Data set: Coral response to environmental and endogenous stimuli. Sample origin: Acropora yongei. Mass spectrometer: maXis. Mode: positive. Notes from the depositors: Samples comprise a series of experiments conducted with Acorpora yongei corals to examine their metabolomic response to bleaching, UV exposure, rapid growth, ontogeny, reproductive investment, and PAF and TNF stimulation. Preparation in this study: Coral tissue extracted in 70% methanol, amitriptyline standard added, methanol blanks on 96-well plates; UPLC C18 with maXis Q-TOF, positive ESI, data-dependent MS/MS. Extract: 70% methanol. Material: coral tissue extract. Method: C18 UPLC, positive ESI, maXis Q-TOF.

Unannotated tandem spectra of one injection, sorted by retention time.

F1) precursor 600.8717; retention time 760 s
158.9653  0.488 / 174.9376  0.096 / 190.9250  0.090 / 200.9641  0.085 / 200.9867  0.087 / 226.9519  1.000 / 227.9523  0.181 / 294.9391  0.135 / 295.9521  0.096 / 362.9255  0.208 / 363.9266  0.150 / 364.9410  0.104 / 394.3080  0.104 / 396.8689  0.101 / 430.9108  0.515 / 432.9132  0.084 / 467.8307  0.097 / 493.3554  0.102 / 498.8942  0.176 / 566.8846  0.090 / 598.4010  0.154 / 599.3604  0.130

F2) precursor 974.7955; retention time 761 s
158.9619  0.202 / 200.9516  0.124 / 221.9701  0.132 / 226.9513  0.662 / 362.9228  0.540 / 364.9365  0.134 / 430.9113  1.000 / 498.9005  0.969 / 499.9037  0.173 / 506.8467  0.115 / 540.8889  0.113 / 566.8935  0.963 / 634.8793  0.575 / 702.8580  0.487 / 704.8660  0.113 / 770.8377  0.181 / 814.8795  0.118 / 838.8250  0.204 / 839.8254  0.115 / 906.8320  0.239 / 908.8392  0.177 / 971.7524  0.115

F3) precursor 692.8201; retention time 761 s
129.9927  0.197 / 200.9481  0.147 / 216.9218  0.217 / 217.9266  0.325 / 218.9164  0.355 / 226.9496  1.000 / 227.9586  0.133 / 232.9212  0.169 / 284.8982  0.142 / 294.9403  0.311 / 336.9271  0.147 / 352.8943  0.339 / 363.9287  0.139 / 410.8807  0.131 / 411.2922  0.153 / 431.9102  0.139 / 472.8956  0.156 / 540.8824  0.136 / 581.9030  0.144 / 669.1893  0.219 / 690.1339  0.192 / 690.1929  0.261

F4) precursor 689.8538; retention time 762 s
90.9774  0.194 / 226.9492  1.000 / 227.9675  0.204 / 242.9209  0.217 / 265.9624  0.522 / 294.9356  0.258 / 336.9276  0.214 / 352.8890  0.321 / 353.9019  0.194 / 362.9276  0.485 / 404.9120  0.418 / 410.8403  0.194 / 420.8856  0.421 / 430.9142  0.559 / 472.9071  0.354 / 488.8499  0.221 / 498.8980  0.461 / 540.8862  0.334 / 608.8705  0.221 / 674.9935  0.217 / 687.4301  0.231 / 689.8568  0.201

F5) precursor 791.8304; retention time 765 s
91.9828  0.186 / 129.9880  0.216 / 158.9631  0.433 / 193.1228  0.152 / 226.9490  1.000 / 227.9556  0.171 / 243.9400  0.207 / 265.9572  0.329 / 294.9453  0.226 / 311.9384  0.152 / 336.9242  0.402 / 362.9223  0.296 / 379.9068  0.171 / 430.9167  0.268 / 469.9334  0.198 / 473.8978  0.183 / 474.9468  0.149 / 521.1648  0.149 / 540.8967  0.360 / 541.8934  0.195 / 557.0449  0.159 / 748.9641  0.159

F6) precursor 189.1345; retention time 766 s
91.0551  0.179 / 106.0615  0.136 / 119.0644  0.192 / 121.0837  0.182 / 122.9214  0.140 / 132.0756  0.175 / 134.0966  1.000 / 135.1029  0.292 / 136.1381  0.120 / 145.0899  0.143 / 147.0984  0.052 / 148.1106  0.188 / 149.1178  0.406 / 150.1225  0.123 / 160.0910  0.058 / 162.1245  0.114 / 174.1268  0.097 / 189.1337  0.153

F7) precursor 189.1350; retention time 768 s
107.0783  0.091 / 117.0705  0.129 / 119.0708  0.235 / 132.0631  0.124 / 133.0897  0.101 / 134.0974  1.000 / 135.1018  0.111 / 145.0873  0.096 / 147.0910  0.152 / 148.1127  0.192 / 149.1203  0.461 / 149.9455  0.071 / 150.1210  0.225 / 159.0852  0.132 / 160.1137  0.091 / 161.1021  0.099 / 173.1097  0.167 / 174.1095  0.111 / 175.1575  0.200

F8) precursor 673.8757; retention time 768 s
129.9894  0.230 / 135.0044  0.200 / 158.9628  0.585 / 162.9412  0.178 / 197.9742  0.204 / 200.9507  1.000 / 226.9512  0.441 / 227.9558  0.211 / 265.9596  0.470 / 311.9433  0.196 / 333.9409  0.170 / 336.9266  0.637 / 344.8748  0.163 / 363.9202  0.207 / 379.9134  0.211 / 394.2971  0.185 / 399.2126  0.174 / 401.9326  0.307 / 404.9154  0.230 / 512.8353  0.196 / 607.3240  0.174 / 671.6146  0.241

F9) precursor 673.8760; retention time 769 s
158.9619  0.438 / 197.9730  0.125 / 200.9534  0.744 / 201.9547  0.107 / 226.9502  0.772 / 227.9449  0.125 / 228.9519  0.114 / 265.9615  1.000 / 290.1694  0.151 / 336.9244  0.363 / 362.9261  0.234 / 363.1813  0.118 / 369.8870  0.096 / 379.9132  0.105 / 381.2021  0.131 / 404.9054  0.234 / 430.8877  0.118 / 430.9184  0.184 / 431.9164  0.098 / 539.1522  0.098 / 567.8889  0.096 / 607.3012  0.109

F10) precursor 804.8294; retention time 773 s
151.0203  0.129 / 158.9660  0.245 / 226.9511  1.000 / 226.9850  0.133 / 228.9497  0.152 / 281.1722  0.124 / 335.2173  0.131 / 362.9263  0.493 / 430.9095  0.390 / 498.9053  0.126 / 566.9048  0.264 / 569.9117  0.124 / 597.8734  0.131 / 635.8977  0.126 / 666.8397  0.121 / 702.8634  0.312 / 703.8583  0.162 / 706.8234  0.129 / 743.4713  0.138 / 770.8639  0.179 / 771.8854  0.133 / 777.8285  0.143

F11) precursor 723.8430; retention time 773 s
158.9662  0.147 / 226.9510  1.000 / 227.9550  0.123 / 243.9406  0.123 / 249.1810  0.174 / 265.9711  0.161 / 336.9297  0.279 / 362.9233  0.241 / 432.9040  0.123 / 446.7940  0.150 / 448.9109  0.164 / 472.9174  0.129 / 537.9053  0.153 / 540.8871  0.145 / 634.8812  0.188 / 655.2503  0.131 / 655.4286  0.142 / 673.8903  0.214 / 676.8624  0.153 / 682.8089  0.137 / 687.4450  0.201 / 702.8623  0.147

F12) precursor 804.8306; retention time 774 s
158.9642  0.173 / 226.9520  1.000 / 242.9218  0.142 / 294.9331  0.190 / 362.9234  0.564 / 430.9114  0.576 / 431.9312  0.153 / 472.9102  0.120 / 488.8430  0.116 / 489.0543  0.125 / 498.9034  0.147 / 515.8849  0.105 / 566.8873  0.442 / 567.8716  0.120 / 634.8696  0.230 / 635.1581  0.107 / 669.1761  0.206 / 675.8854  0.123 / 770.2721  0.123 / 770.8559  0.271 / 771.8802  0.123 / 772.8555  0.116

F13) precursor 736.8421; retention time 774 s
132.9871  0.086 / 158.9664  0.184 / 200.9554  0.092 / 226.9495  1.000 / 227.9434  0.078 / 270.9720  0.087 / 294.9355  0.083 / 362.9250  0.359 / 363.2203  0.074 / 367.2328  0.074 / 393.9202  0.104 / 424.8967  0.115 / 430.9141  0.382 / 464.9204  0.186 / 465.0578  0.084 / 498.8988  0.319 / 499.8947  0.083 / 566.8858  0.294 / 567.8953  0.073 / 634.8899  0.207 / 636.9199  0.087 / 702.8598  0.183

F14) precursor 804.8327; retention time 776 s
158.9650  0.262 / 226.9514  1.000 / 228.9545  0.120 / 294.9367  0.134 / 362.9243  0.309 / 363.9380  0.126 / 394.8866  0.173 / 409.2706  0.141 / 430.9133  0.707 / 438.2010  0.120 / 472.9292  0.154 / 498.9123  0.233 / 531.8599  0.128 / 565.8587  0.126 / 566.8940  0.251 / 635.8946  0.139 / 702.8721  0.338 / 703.8553  0.120 / 732.9839  0.147 / 738.9443  0.126 / 770.8570  0.296 / 771.8474  0.131

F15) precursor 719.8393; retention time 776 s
158.9598  0.142 / 176.0396  0.109 / 226.9515  1.000 / 240.9665  0.114 / 242.9251  0.344 / 243.9415  0.153 / 247.1253  0.138 / 268.9647  0.098 / 294.9430  0.133 / 310.9284  0.098 / 312.9693  0.098 / 352.9102  0.109 / 360.3138  0.098 / 362.9299  0.107 / 363.9267  0.171 / 381.9308  0.112 / 402.9581  0.101 / 430.9149  0.149 / 469.9208  0.103 / 472.9004  0.098 / 537.8939  0.120 / 675.0071  0.098

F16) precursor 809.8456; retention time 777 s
150.1248  0.562 / 196.0298  0.217 / 223.7957  0.236 / 226.9521  1.000 / 227.9547  0.326 / 265.9595  0.426 / 294.9393  0.306 / 336.9347  0.496 / 362.9295  0.477 / 404.9160  0.694 / 427.2849  0.217 / 430.9127  0.236 / 447.8990  0.229 / 467.1216  0.205 / 469.9243  0.539 / 472.9087  0.430 / 540.8935  0.504 / 540.9407  0.217 / 605.8982  0.217 / 608.9048  0.229 / 651.9008  0.213 / 718.8458  0.271

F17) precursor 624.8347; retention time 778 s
132.9899  0.125 / 140.9641  0.132 / 158.9632  0.435 / 200.9516  0.438 / 216.9246  0.507 / 218.9167  0.146 / 226.9497  1.000 / 285.9457  0.116 / 286.0668  0.123 / 294.9456  0.190 / 301.2105  0.123 / 352.8949  0.141 / 354.9326  0.111 / 373.2767  0.116 / 404.9146  0.107 / 411.1779  0.111 / 420.8833  0.164 / 423.0091  0.109 / 430.9150  0.160 / 446.9098  0.116 / 554.2550  0.137 / 619.1572  0.153

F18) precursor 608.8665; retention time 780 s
135.0033  0.088 / 158.9651  0.272 / 174.9351  0.088 / 174.9535  0.109 / 197.9709  0.136 / 200.9511  1.000 / 226.9502  0.507 / 227.9541  0.182 / 236.1562  0.090 / 242.9275  0.092 / 243.9420  0.090 / 265.9617  0.345 / 266.9632  0.100 / 270.9857  0.086 / 331.9800  0.104 / 336.9300  0.323 / 378.8956  0.109 / 379.9268  0.092 / 420.2340  0.113 / 463.2238  0.106 / 537.3267  0.104 / 573.8260  0.086

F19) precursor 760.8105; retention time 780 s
158.9634  0.288 / 179.0681  0.148 / 200.9530  0.174 / 216.9249  0.428 / 218.9179  0.143 / 226.9515  1.000 / 227.9560  0.220 / 270.9661  0.131 / 294.9348  0.196 / 336.9303  0.203 / 352.8994  0.385 / 354.8997  0.271 / 362.9269  0.213 / 363.9231  0.123 / 401.9299  0.131 / 404.9066  0.133 / 413.2745  0.145 / 420.8896  0.148 / 430.9111  0.186 / 472.9021  0.191 / 504.8979  0.126 / 537.9173  0.119

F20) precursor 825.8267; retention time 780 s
158.9576  0.287 / 226.9514  1.000 / 227.9469  0.166 / 258.9166  0.151 / 265.9608  0.172 / 270.9792  0.169 / 352.8946  0.151 / 421.9083  0.148 / 430.9659  0.148 / 431.9084  0.196 / 447.8902  0.154 / 556.8680  0.160 / 566.8854  0.311 / 608.8846  0.248 / 610.8997  0.163 / 676.8788  0.160 / 692.8454  0.172 / 693.8494  0.181 / 744.8784  0.275 / 755.8816  0.169 / 804.8370  0.190 / 812.8659  0.272

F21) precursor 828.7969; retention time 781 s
158.9645  0.345 / 200.9520  0.217 / 226.9500  1.000 / 352.8997  0.247 / 354.8985  0.201 / 362.9331  0.552 / 394.8775  0.158 / 404.9154  0.158 / 406.9511  0.130 / 420.8811  0.500 / 422.8819  0.166 / 430.9130  0.239 / 437.1771  0.130 / 469.9168  0.141 / 485.2865  0.149 / 488.8757  0.239 / 490.8777  0.166 / 540.8899  0.258 / 551.5030  0.133 / 566.9018  0.130 / 620.5142  0.144 / 770.8318  0.193

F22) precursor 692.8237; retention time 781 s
121.0583  0.124 / 158.9649  0.198 / 190.9197  0.122 / 216.9244  0.407 / 226.9511  1.000 / 265.9659  0.143 / 270.9759  0.115 / 294.9402  0.377 / 352.8988  0.262 / 353.0601  0.113 / 354.8985  0.130 / 362.9284  0.166 / 404.9167  0.134 / 406.9070  0.124 / 420.8783  0.149 / 422.8900  0.119 / 425.3491  0.156 / 431.9043  0.134 / 453.3144  0.122 / 480.8294  0.149 / 556.8691  0.149 / 638.8531  0.151

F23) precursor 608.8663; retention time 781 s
106.9494  0.167 / 200.9534  1.000 / 201.9522  0.153 / 220.0925  0.128 / 226.9502  0.499 / 228.9516  0.136 / 265.1079  0.131 / 265.9655  0.228 / 266.9662  0.167 / 268.9427  0.145 / 310.9167  0.128 / 336.9286  0.702 / 337.9314  0.361 / 362.9222  0.228 / 403.9416  0.131 / 404.9165  0.654 / 405.9176  0.133 / 430.9282  0.133 / 447.9007  0.383 / 472.9042  0.179 / 606.6522  0.143 / 608.8747  0.128

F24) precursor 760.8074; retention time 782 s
158.9645  0.241 / 201.9642  0.121 / 216.9244  0.229 / 226.9534  1.000 / 294.9416  0.250 / 335.2697  0.126 / 336.9262  0.273 / 352.8990  0.209 / 354.8961  0.195 / 362.9285  0.443 / 363.9277  0.117 / 404.9161  0.117 / 413.2621  0.117 / 420.8806  0.503 / 421.9053  0.136 / 422.8876  0.172 / 430.9129  0.207 / 458.2556  0.122 / 472.9098  0.215 / 498.9071  0.113 / 540.8884  0.126 / 579.5561  0.136

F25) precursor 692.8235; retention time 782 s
158.9628  0.395 / 200.9548  0.352 / 201.9604  0.216 / 216.9235  0.633 / 218.9176  0.469 / 226.9535  1.000 / 227.9499  0.168 / 265.9683  0.168 / 294.9450  0.156 / 298.9280  0.165 / 326.9013  0.162 / 336.9289  0.483 / 352.9002  0.369 / 362.9431  0.230 / 404.9195  0.276 / 414.8619  0.156 / 420.8895  0.278 / 430.9143  0.278 / 472.8933  0.165 / 519.2726  0.168 / 540.8916  0.176 / 608.8649  0.159

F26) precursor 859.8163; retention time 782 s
158.9680  0.312 / 200.9530  0.149 / 226.9515  1.000 / 227.9602  0.104 / 242.9323  0.108 / 266.0874  0.108 / 270.9792  0.160 / 294.9397  0.113 / 295.9420  0.108 / 378.0477  0.104 / 446.9219  0.111 / 472.8839  0.104 / 472.9328  0.106 / 540.8754  0.113 / 543.9066  0.133 / 566.8857  0.176 / 608.8747  0.199 / 651.9102  0.122 / 676.8828  0.126 / 702.8701  0.131 / 787.8487  0.124 / 838.8267  0.111

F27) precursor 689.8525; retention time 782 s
158.9658  0.500 / 200.9522  0.234 / 216.9217  0.180 / 226.9545  1.000 / 227.9529  0.299 / 265.9584  0.240 / 284.9146  0.216 / 336.9256  0.398 / 349.2040  0.171 / 352.9005  0.245 / 362.9283  0.356 / 401.9482  0.198 / 404.9167  0.359 / 405.9414  0.183 / 420.8846  0.201 / 430.9126  0.159 / 469.9422  0.228 / 477.0489  0.189 / 492.8431  0.201 / 515.2443  0.153 / 540.8835  0.180 / 608.8786  0.222

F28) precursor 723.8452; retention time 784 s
158.9669  0.097 / 200.9526  0.088 / 226.9507  1.000 / 230.9248  0.092 / 270.9689  0.092 / 294.9383  0.122 / 362.9264  0.247 / 366.3297  0.131 / 379.9106  0.093 / 380.9237  0.095 / 386.2675  0.122 / 430.9131  0.275 / 431.9283  0.092 / 469.9289  0.090 / 498.9067  0.122 / 566.8899  0.163 / 608.8822  0.107 / 634.8791  0.206 / 676.8572  0.157 / 677.8532  0.103 / 702.8518  0.090 / 721.4501  0.140

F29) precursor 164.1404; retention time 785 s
103.0881  0.053 / 106.0592  0.057 / 107.0864  0.062 / 120.0765  0.199 / 121.0890  0.168 / 134.0952  0.470 / 135.1024  1.000 / 136.1126  0.067 / 136.8302  0.036 / 146.0787  0.067 / 147.0668  0.062 / 148.1097  0.154 / 149.1162  0.113 / 150.1185  0.066 / 162.1030  0.084 / 162.1225  0.080 / 164.1440  0.162

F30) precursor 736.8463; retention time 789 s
158.9643  0.243 / 226.9522  1.000 / 227.9648  0.100 / 228.9604  0.073 / 242.9344  0.046 / 294.9394  0.040 / 362.9285  0.468 / 363.9278  0.060 / 380.4231  0.045 / 381.3035  0.040 / 394.3119  0.042 / 394.9919  0.041 / 430.9135  0.519 / 431.9147  0.075 / 432.9106  0.045 / 498.9023  0.224 / 499.9252  0.045 / 566.8972  0.216 / 567.9167  0.054 / 568.8735  0.042 / 634.8735  0.178 / 702.8686  0.172

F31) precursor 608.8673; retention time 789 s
106.9514  0.033 / 158.9619  0.089 / 200.9519  1.000 / 201.9567  0.053 / 202.9615  0.041 / 226.9526  0.273 / 227.9588  0.061 / 235.1387  0.038 / 242.9241  0.077 / 243.9413  0.036 / 265.9722  0.037 / 268.9432  0.032 / 268.9973  0.032 / 294.9341  0.034 / 336.9268  0.200 / 337.9312  0.032 / 352.9102  0.038 / 362.9267  0.050 / 402.9380  0.032 / 407.1515  0.032 / 446.9054  0.052 / 447.9356  0.037

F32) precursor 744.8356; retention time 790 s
174.9379  0.130 / 200.9518  0.276 / 226.9520  0.547 / 227.9498  0.154 / 242.9321  0.223 / 265.9606  0.126 / 290.2486  0.124 / 294.9378  0.116 / 336.9272  0.589 / 378.8837  0.200 / 401.9323  0.130 / 404.9142  0.518 / 430.9138  0.564 / 472.9016  0.876 / 498.9005  0.270 / 514.8787  0.141 / 540.8876  1.000 / 566.8915  0.297 / 608.8815  0.322 / 634.8901  0.130 / 651.0767  0.120 / 702.8601  0.164

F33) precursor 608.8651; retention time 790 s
158.9646  0.122 / 159.9610  0.039 / 200.9518  1.000 / 201.9563  0.055 / 202.9561  0.030 / 226.9512  0.268 / 226.9862  0.037 / 242.9258  0.054 / 243.9346  0.048 / 258.8778  0.032 / 294.9326  0.049 / 306.9009  0.036 / 310.9345  0.031 / 336.9275  0.235 / 338.9268  0.029 / 341.3125  0.035 / 362.9220  0.075 / 378.9113  0.091 / 394.3117  0.031 / 404.9177  0.047 / 430.9098  0.063 / 508.7727  0.033

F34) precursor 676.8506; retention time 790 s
106.9532  0.035 / 158.9646  0.101 / 174.9375  0.041 / 200.9528  1.000 / 201.9587  0.034 / 226.9506  0.354 / 262.9023  0.051 / 268.9400  0.056 / 308.8872  0.049 / 322.1971  0.036 / 336.9275  0.460 / 336.9951  0.036 / 362.9250  0.101 / 378.9125  0.057 / 404.9124  0.148 / 430.9092  0.105 / 442.8719  0.042 / 446.9070  0.045 / 514.8930  0.037 / 515.8925  0.041 / 566.8952  0.042 / 582.9017  0.071

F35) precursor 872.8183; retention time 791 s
158.9631  0.391 / 200.9499  0.099 / 226.9514  1.000 / 227.9518  0.115 / 242.9263  0.179 / 258.8970  0.161 / 288.9209  0.097 / 336.9245  0.109 / 362.9282  0.589 / 365.9414  0.119 / 430.9146  0.416 / 432.9330  0.099 / 498.9104  0.132 / 566.8864  0.214 / 670.8623  0.117 / 702.8589  0.278 / 702.9295  0.099 / 703.8651  0.181 / 711.8766  0.111 / 770.8523  0.148 / 803.5267  0.140 / 832.8420  0.101

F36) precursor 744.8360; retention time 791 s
158.9615  0.199 / 200.9521  0.647 / 226.9532  0.638 / 242.9263  0.132 / 294.9405  0.086 / 336.9292  1.000 / 337.9388  0.139 / 346.7905  0.079 / 362.9261  0.283 / 404.9130  0.390 / 405.9075  0.105 / 405.9756  0.077 / 408.2242  0.075 / 430.9114  0.198 / 472.8994  0.276 / 498.8928  0.190 / 514.8829  0.096 / 578.8498  0.079 / 582.8679  0.110 / 624.8738  0.074 / 634.9230  0.081 / 718.8975  0.083

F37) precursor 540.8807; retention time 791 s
143.0436  0.061 / 158.9650  0.101 / 174.9429  0.053 / 200.9521  1.000 / 201.9567  0.060 / 202.9437  0.059 / 226.9507  0.488 / 227.9511  0.054 / 242.9354  0.114 / 265.9767  0.059 / 294.9394  0.059 / 306.8975  0.068 / 308.8925  0.063 / 311.2850  0.051 / 313.1663  0.058 / 338.8499  0.054 / 362.9323  0.062 / 372.8069  0.066 / 378.9241  0.066 / 446.9061  0.055 / 472.2487  0.069 / 475.3156  0.079

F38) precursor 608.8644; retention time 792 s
106.9490  0.059 / 158.9637  0.178 / 174.9360  0.038 / 200.9511  1.000 / 201.9567  0.128 / 226.9502  0.237 / 227.9511  0.058 / 242.9185  0.080 / 243.9383  0.047 / 246.9475  0.038 / 268.8790  0.040 / 268.9363  0.110 / 270.9388  0.039 / 308.8836  0.040 / 336.9231  0.219 / 362.9240  0.053 / 378.9113  0.061 / 379.9136  0.047 / 437.1504  0.045 / 446.9120  0.068 / 448.8998  0.041 / 566.3635  0.038

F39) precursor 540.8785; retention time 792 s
52.0046  0.057 / 132.9663  0.072 / 158.9635  0.173 / 174.9397  0.073 / 200.9505  1.000 / 201.9559  0.077 / 226.9500  0.351 / 227.9551  0.060 / 230.9243  0.076 / 236.9235  0.069 / 242.9261  0.092 / 242.9469  0.121 / 288.9201  0.062 / 294.9489  0.060 / 306.8874  0.062 / 310.9190  0.090 / 337.1696  0.062 / 350.8633  0.061 / 360.9059  0.078 / 378.9198  0.078 / 475.3187  0.068 / 493.1859  0.070

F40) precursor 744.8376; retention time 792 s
106.9522  0.140 / 158.9600  0.251 / 174.9383  0.176 / 200.9514  0.680 / 204.9554  0.124 / 226.9525  1.000 / 268.9362  0.173 / 288.9168  0.156 / 294.9399  0.227 / 298.9200  0.116 / 336.9281  0.516 / 337.9388  0.116 / 356.8982  0.118 / 362.9204  0.229 / 402.9408  0.131 / 404.9119  0.656 / 430.9185  0.253 / 442.8763  0.153 / 472.8987  0.342 / 498.9124  0.120 / 498.9231  0.151 / 514.8775  0.120

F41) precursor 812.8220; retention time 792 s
158.9598  0.150 / 226.9492  1.000 / 242.9254  0.391 / 288.9168  0.148 / 336.9266  0.127 / 362.9199  0.187 / 404.9112  0.373 / 430.9169  0.285 / 443.2130  0.122 / 472.9082  0.453 / 473.9075  0.161 / 498.9022  0.378 / 540.8871  0.389 / 578.8389  0.142 / 608.8724  0.321 / 654.8735  0.158 / 676.8613  0.257 / 677.8505  0.166 / 702.8977  0.171 / 744.8449  0.132 / 769.0065  0.153 / 810.3254  0.161

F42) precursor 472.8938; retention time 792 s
90.9775  0.125 / 106.9490  0.152 / 132.9869  0.170 / 134.9980  0.154 / 158.9638  0.476 / 160.9727  0.122 / 174.9334  0.183 / 175.1924  0.160 / 178.9183  0.141 / 181.0863  0.152 / 200.9527  1.000 / 226.9521  0.247 / 242.9358  0.173 / 243.0803  0.154 / 262.8306  0.146 / 270.1205  0.122 / 272.9415  0.138 / 288.9134  0.125 / 339.8682  0.144 / 349.1469  0.128 / 375.7976  0.125 / 429.1483  0.154

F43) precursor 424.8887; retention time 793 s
90.9755  0.126 / 158.9661  0.177 / 164.9343  0.202 / 168.9429  0.136 / 197.0721  0.139 / 198.8894  0.129 / 220.9335  1.000 / 221.1171  0.132 / 222.9349  0.123 / 238.9432  0.129 / 243.0491  0.199 / 288.9177  0.237 / 291.9179  0.155 / 294.8871  0.132 / 321.8423  0.177 / 337.1949  0.123 / 352.8303  0.158 / 357.2325  0.177 / 367.1974  0.155 / 386.8689  0.114 / 404.8802  0.129 / 422.2252  0.123

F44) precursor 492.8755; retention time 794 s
158.9633  0.096 / 194.0581  0.092 / 200.9576  0.115 / 210.8635  0.091 / 220.9341  1.000 / 221.9168  0.105 / 222.9378  0.115 / 226.9474  0.116 / 238.9463  0.089 / 278.9108  0.098 / 288.9221  0.542 / 289.9234  0.128 / 290.9213  0.085 / 310.9188  0.089 / 312.8941  0.092 / 322.8611  0.105 / 334.8842  0.105 / 348.0356  0.126 / 348.8863  0.083 / 350.8873  0.189 / 444.8690  0.087 / 476.3297  0.100

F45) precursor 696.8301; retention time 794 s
106.9527  0.093 / 158.9620  0.157 / 216.9261  0.091 / 220.9300  0.306 / 221.9494  0.109 / 226.9512  0.537 / 228.9445  0.107 / 242.9219  0.170 / 246.9428  0.095 / 288.9205  1.000 / 289.9138  0.118 / 290.0203  0.089 / 290.9139  0.118 / 352.8899  0.089 / 356.9060  0.208 / 362.9308  0.204 / 421.0401  0.091 / 422.8775  0.091 / 424.8970  0.284 / 448.8530  0.093 / 466.8920  0.143 / 484.9116  0.097

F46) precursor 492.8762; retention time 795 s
158.9672  0.126 / 177.0624  0.107 / 220.9329  1.000 / 221.9397  0.152 / 222.9292  0.100 / 222.9500  0.133 / 226.9519  0.110 / 275.9045  0.135 / 280.8886  0.093 / 284.9121  0.093 / 286.8907  0.091 / 288.9211  0.991 / 289.9261  0.217 / 290.9239  0.129 / 298.8960  0.098 / 308.8871  0.122 / 311.8673  0.100 / 332.2181  0.103 / 350.9014  0.143 / 376.3109  0.115 / 453.7916  0.103 / 476.2043  0.112

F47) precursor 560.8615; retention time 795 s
107.9661  0.096 / 158.9646  0.171 / 203.0680  0.105 / 216.9233  0.109 / 220.9344  0.489 / 222.9292  0.111 / 224.9245  0.098 / 226.9491  0.214 / 236.9144  0.103 / 282.2344  0.100 / 282.8813  0.160 / 288.9215  1.000 / 289.9131  0.115 / 290.9305  0.126 / 291.9047  0.098 / 310.9226  0.100 / 350.8842  0.109 / 356.8757  0.169 / 358.8974  0.109 / 398.9095  0.122 / 403.8322  0.115 / 462.8194  0.098

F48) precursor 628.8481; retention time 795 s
158.9640  0.309 / 200.9510  0.155 / 201.0651  0.153 / 203.2382  0.108 / 220.9307  0.269 / 221.9364  0.110 / 226.9523  0.521 / 238.9383  0.133 / 288.9214  1.000 / 289.9291  0.106 / 290.9350  0.131 / 310.9109  0.133 / 350.8871  0.140 / 356.9008  0.301 / 356.9321  0.140 / 396.8806  0.199 / 398.9002  0.146 / 422.8719  0.114 / 423.0602  0.110 / 445.9153  0.144 / 482.8895  0.146 / 543.3384  0.125

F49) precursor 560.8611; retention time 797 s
148.1071  0.136 / 158.9635  0.324 / 220.9335  0.512 / 221.9372  0.168 / 226.9509  0.171 / 236.9021  0.136 / 242.9315  0.179 / 259.8643  0.188 / 288.9211  1.000 / 289.9098  0.165 / 326.8821  0.136 / 344.8873  0.150 / 350.8951  0.136 / 354.8976  0.142 / 366.8661  0.147 / 382.8830  0.142 / 417.8695  0.145 / 418.8627  0.139 / 418.8953  0.176 / 422.8270  0.153 / 429.0659  0.145 / 442.8193  0.159

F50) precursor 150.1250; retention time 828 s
91.0578  0.036 / 106.0635  0.041 / 107.0751  0.025 / 108.0840  0.030 / 119.0732  0.036 / 120.0812  0.247 / 121.0815  0.030 / 133.0843  0.025 / 134.0973  0.402 / 135.1039  1.000 / 136.1073  0.198 / 150.1280  0.130
